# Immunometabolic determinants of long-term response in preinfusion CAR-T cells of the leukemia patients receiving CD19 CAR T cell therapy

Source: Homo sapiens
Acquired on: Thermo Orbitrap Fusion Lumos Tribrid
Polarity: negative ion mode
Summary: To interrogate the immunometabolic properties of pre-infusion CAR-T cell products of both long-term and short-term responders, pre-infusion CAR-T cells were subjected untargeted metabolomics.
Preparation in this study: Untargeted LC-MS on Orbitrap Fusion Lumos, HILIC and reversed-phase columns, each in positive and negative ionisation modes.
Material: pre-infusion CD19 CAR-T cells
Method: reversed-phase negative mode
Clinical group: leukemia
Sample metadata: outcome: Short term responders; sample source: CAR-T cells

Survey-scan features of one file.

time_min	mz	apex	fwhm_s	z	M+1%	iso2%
1.17	587.0316	2.3e5	5	1	25	-
1.17	152.0030	1.0e5	3	-	-	-
1.17	413.6519	9.4e4	3	-	-	-
1.17	411.6552	9.3e4	2	-	-	-
1.17	197.8957	8.9e4	13	-	-	-
1.17	685.0093	7.6e4	4	-	-	-
1.17	276.8361	7.0e4	7	-	-	-
1.17	200.9672	6.6e4	11	-	-	-
1.17	415.6490	6.5e4	3	-	-	-
1.17	439.6860	6.1e4	3	-	-	-
1.17	706.9913	5.8e4	4	-	-	-
1.17	294.8473	5.3e4	7	-	-	-
1.17	421.7360	5.2e4	6	-	-	-
1.18	174.8877	3.3e5	19	-	-	-
1.18	254.8542	1.0e5	8	-	-	-
1.18	617.9606	9.0e4	11	-	-	-
1.18	347.0764	6.0e4	7	-	-	-
1.19	226.0856	1.4e5	3	-	-	-
1.19	176.8848	1.2e5	15	-	-	-
1.19	498.7042	5.6e4	3	-	-	-
1.20	233.8606	8.0e4	18	-	-	-
1.20	236.8876	7.3e4	19	-	-	-
1.20	244.8981	6.4e4	3	-	-	-
1.20	222.9163	5.4e4	3	-	-	-
1.21	186.8661	1.3e5	20	-	-	-
1.22	118.9273	2.8e5	7	-	-	-
1.22	201.3520	1.5e5	6	-	-	-
1.22	499.9629	1.2e5	4	-	-	-
1.22	401.9860	9.9e4	2	-	-	-
1.22	439.9599	9.4e4	3	-	-	-
1.22	420.9624	7.5e4	5	-	-	-
1.22	561.9629	6.4e4	3	-	-	-
1.22	607.9162	6.1e4	3	-	-	-
1.22	541.9300	5.5e4	3	-	-	-
1.22	484.8842	5.3e4	3	-	-	-
1.23	201.6836	4.0e5	3	-	-	-
1.23	559.0455	2.8e5	4	1	18	-
1.23	390.0329	2.3e5	5	-	-	-
1.23	555.0041	2.3e5	4	-	-	-
1.23	722.1212	2.2e5	3	1	25	37
